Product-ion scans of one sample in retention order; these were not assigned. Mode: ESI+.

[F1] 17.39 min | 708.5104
383.1479(486);
439.2108(2658);
495.1885(341);
495.2739(9999);
551.3375(3796);
607.4004(669)

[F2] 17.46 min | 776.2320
91.0571(1875);
114.0737(312);
134.8204(376);
149.0450(3518);
167.0554(1255);
223.0641(4604);
225.0436(2308);
268.9785(2837);
281.0523(3740);
283.0300(598);
285.0104(9023);
299.0623(8066);
324.9868(910);
341.0177(4023);
342.9987(596);
344.9751(1109);
355.0703(9999);
355.1177(760);
359.0289(6371);
394.1383(521)

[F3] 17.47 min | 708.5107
383.1475(511);
439.2108(2531);
495.1881(337);
495.2738(9999);
551.3375(3657);
607.4004(558)

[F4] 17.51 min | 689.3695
88.0505(349);
213.8530(350);
459.2219(1095);
519.2403(994);
561.2864(1470);
588.2858(562);
601.3293(509);
620.3002(3086);
629.3500(4672);
660.3287(950);
661.3513(607);
689.3700(9999)

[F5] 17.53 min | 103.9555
58.0650(2400);
59.0730(627);
60.0807(9999);
62.9289(1929)

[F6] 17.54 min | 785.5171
86.0961(393);
95.0849(660);
97.0280(351);
109.1005(404);
122.0955(384);
127.0383(426);
184.0727(7138);
185.0425(556);
185.0758(1074);
203.0527(376);
243.0833(844);
323.2581(637);
335.2561(754);
505.2764(2502);
507.2920(7001);
519.2919(9999);
521.3081(1534);
785.5154(8568)

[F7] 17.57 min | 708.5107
383.1449(346);
384.1498(338);
439.2109(1350);
440.2143(2519);
495.2740(4809);
496.2776(9999);
551.3380(1152);
552.3414(4436);
608.4041(851)

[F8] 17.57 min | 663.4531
327.0777(394);
383.1406(1434);
439.2029(5048);
495.2652(9999);
551.3275(1283)

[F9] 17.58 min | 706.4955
383.1473(433);
439.2107(2724);
495.1894(323);
495.2739(9999);
551.3377(3786);
607.4006(496)

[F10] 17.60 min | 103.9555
58.0650(2773);
60.0806(9999);
62.9289(2895);
89.1147(469)

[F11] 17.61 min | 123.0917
53.0385(183);
54.0419(116);
55.0541(507);
65.0384(215);
67.0415(515);
67.0540(253);
79.0541(480);
80.0493(217);
80.0574(793);
81.0698(221);
82.0650(3093);
106.0648(98);
107.0684(101);
108.0683(161);
108.0764(239);
123.0915(9999)

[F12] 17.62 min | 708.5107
383.1479(567);
439.2110(2734);
495.1880(344);
495.2739(9999);
551.3376(3842);
607.4010(774)

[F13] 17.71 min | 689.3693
89.0589(356);
459.2164(1280);
460.2249(336);
499.2475(285);
519.2397(1343);
528.2853(275);
529.2961(260);
559.2774(246);
560.2786(535);
561.2853(1399);
588.2740(673);
601.3176(702);
605.2769(308);
620.2982(3337);
629.2289(285);
629.3474(6508);
657.3392(293);
660.3297(802);
661.3409(605);
674.3416(235);
689.3682(9999)

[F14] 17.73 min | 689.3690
98.9844(362);
459.2175(1200);
460.2254(976);
519.2391(905);
560.2783(3225);
561.2863(1542);
588.2773(370);
591.2581(426);
592.2698(345);
605.2764(572);
620.2990(9999);
621.3068(803);
631.3616(1466);
663.3574(694)

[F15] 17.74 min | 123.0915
53.0386(189);
54.0418(111);
55.0542(476);
65.0384(231);
67.0416(506);
67.0541(220);
79.0541(482);
80.0494(229);
80.0575(751);
81.0698(226);
82.0650(3098);
108.0681(219);
108.0765(255);
123.0916(9999)

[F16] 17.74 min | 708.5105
383.1506(533);
439.2141(2690);
495.1891(543);
495.2775(9999);
551.3412(3706);
607.4055(701)

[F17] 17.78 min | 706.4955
283.2695(715);
383.1450(462);
437.1884(330);
439.2111(3515);
493.2600(1039);
495.2740(9999);
549.3243(853);
551.3385(3379);
607.3953(474)

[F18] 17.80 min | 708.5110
383.1476(513);
439.2112(2544);
495.1890(348);
495.2743(9999);
551.3384(3896);
607.4011(665)

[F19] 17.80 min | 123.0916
53.0385(173);
54.0419(144);
55.0541(434);
65.0384(190);
67.0415(452);
67.0541(291);
79.0541(471);
80.0491(168);
80.0574(812);
81.0697(266);
82.0649(2939);
95.0490(93);
107.0677(94);
108.0680(157);
108.0763(305);
123.0915(9999)

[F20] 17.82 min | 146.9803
64.9271(9999);
79.0541(498);
105.9537(1219);
123.9643(624)

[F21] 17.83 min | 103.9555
58.0649(2291);
59.0727(547);
60.0806(9999);
62.9289(2629)

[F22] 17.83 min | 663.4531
327.0782(309);
383.1410(1416);
439.2036(5224);
495.2660(9999);
551.3284(1384)

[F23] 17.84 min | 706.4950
383.1477(540);
439.2115(2732);
495.1889(343);
495.2745(9999);
551.3386(3423);
607.4022(474)

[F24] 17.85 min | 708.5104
383.1479(498);
439.2114(2561);
495.1891(346);
495.2744(9999);
551.3383(4018);
607.4022(682)

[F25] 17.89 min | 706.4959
383.1476(556);
439.2112(2539);
495.1891(317);
495.2742(9999);
551.3383(3540);
607.4025(607)

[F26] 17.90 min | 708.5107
383.1479(439);
439.2111(2475);
495.1889(330);
495.2742(9999);
551.3383(3872);
607.4017(745)

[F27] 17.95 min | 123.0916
53.0384(195);
55.0541(474);
65.0385(161);
67.0415(513);
67.0540(260);
79.0540(412);
80.0492(187);
80.0574(698);
81.0698(208);
82.0649(3127);
107.0686(101);
108.0682(176);
108.0763(258);
123.0915(9999)

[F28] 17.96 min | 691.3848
98.9840(168);
159.0171(169);
180.2150(182);
459.2190(614);
501.2644(296);
519.2399(850);
529.2961(229);
531.3110(262);
561.2861(1199);
588.2748(325);
603.3322(763);
605.2719(330);
617.3538(237);
619.2925(311);
620.2993(2517);
621.3094(337);
631.3635(5468);
634.3149(461);
662.3463(901);
663.3593(610);
691.3839(9999)

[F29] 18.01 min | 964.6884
337.2704(536);
338.2750(322);
339.2853(594);
341.3040(421);
342.3094(443);
347.0932(1427);
348.0983(323);
365.1034(466);
405.1357(1237);
406.1389(503);
519.2918(1356);
520.2950(1688);
521.3077(734);
522.3088(412);
523.3215(1083);
524.3267(991);
681.3436(5066);
682.3475(9999);
683.3597(2227);
684.3628(3778);
685.3743(3360);
686.3785(6130);
801.5492(533);
802.5501(4338)

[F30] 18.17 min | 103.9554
58.0650(1985);
60.0807(9999);
62.9289(3586)

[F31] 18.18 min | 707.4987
136.0367(323);
439.2106(1701);
440.2140(2636);
475.2222(386);
495.2738(4836);
496.2776(9999);
535.2443(1201);
551.3380(1349);
552.3416(3955);
576.2822(792);
577.2880(347);
608.4017(695);
636.3057(1116);
707.5049(438)

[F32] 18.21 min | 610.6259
281.2981(2668);
282.2820(9999);
299.3086(2732);
309.3292(2264);
310.3134(9433);
327.3396(2314)

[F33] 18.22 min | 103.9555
58.0650(1545);
59.0729(314);
60.0806(6801);
62.9289(9999)

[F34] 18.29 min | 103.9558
58.0650(775);
60.0806(3779);
62.9289(9999)

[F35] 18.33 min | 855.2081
98.0251(340);
143.0874(402);
300.0626(687);
358.0693(718);
509.3094(3571);
519.2943(4606);
787.5325(9999);
855.2051(7260)

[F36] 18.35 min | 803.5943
187.0366(9999);
639.5471(8642);
803.5936(1648)

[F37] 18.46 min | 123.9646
53.0384(2232);
58.0496(790);
80.0494(2021);
83.0602(9999)

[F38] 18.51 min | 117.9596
58.0649(9999);
59.0727(6113);
59.9300(332);
76.9327(619);
94.9432(327)

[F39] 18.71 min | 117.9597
58.0654(9999);
59.0732(6181);
59.9305(649);
76.9333(1348);
94.9440(663)

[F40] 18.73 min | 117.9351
58.0650(9999);
59.0728(6293);
59.9301(832);
76.9328(1743);
94.9434(692)

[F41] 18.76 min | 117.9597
58.0649(9999);
59.0728(6078);
59.9300(901);
76.9327(1786);
94.9433(740)

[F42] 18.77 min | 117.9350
58.0650(9999);
59.0728(5839);
59.9301(842);
76.9328(1753);
94.9434(853)

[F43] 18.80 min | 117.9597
58.0649(9999);
59.0727(6342);
59.9300(902);
76.9327(1876);
94.9433(826)

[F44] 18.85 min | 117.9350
58.0650(9999);
59.0728(6357);
59.9300(955);
76.9327(2224);
94.9433(954)

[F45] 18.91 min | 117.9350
57.9347(337);
58.0650(9999);
59.0728(6410);
59.9301(964);
76.9328(1983);
94.9434(892)

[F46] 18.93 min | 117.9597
58.0649(9999);
59.0727(6161);
59.9300(966);
76.9327(1935);
94.9432(801)

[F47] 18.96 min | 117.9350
58.0650(9999);
59.0728(6078);
59.9301(972);
76.9328(1954);
94.9433(806)

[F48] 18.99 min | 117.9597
58.0651(9999);
59.0729(6381);
59.9302(864);
76.9329(1787);
94.9435(758)

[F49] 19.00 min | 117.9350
58.0650(9999);
59.0728(6244);
59.9301(896);
76.9328(1965);
94.9433(875)

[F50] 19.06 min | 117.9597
58.0653(9999);
59.0732(5995);
59.9305(790);
76.9333(1584);
94.9440(676)

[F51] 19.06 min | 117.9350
58.0650(9999);
59.0728(6098);
59.9301(841);
76.9328(1821);
94.9433(855)

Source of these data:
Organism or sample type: Piper
Instrument: Orbitrap ID-X
Preparation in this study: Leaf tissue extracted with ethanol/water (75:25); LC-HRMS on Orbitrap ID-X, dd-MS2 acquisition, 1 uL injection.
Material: leaf
Method: LC-HRMS Orbitrap ID-X, dd-MS2, 1 uL injection
Extract: ethanol/water 75:25
Project: Piper Plants LC-HRMS Screening
Accession: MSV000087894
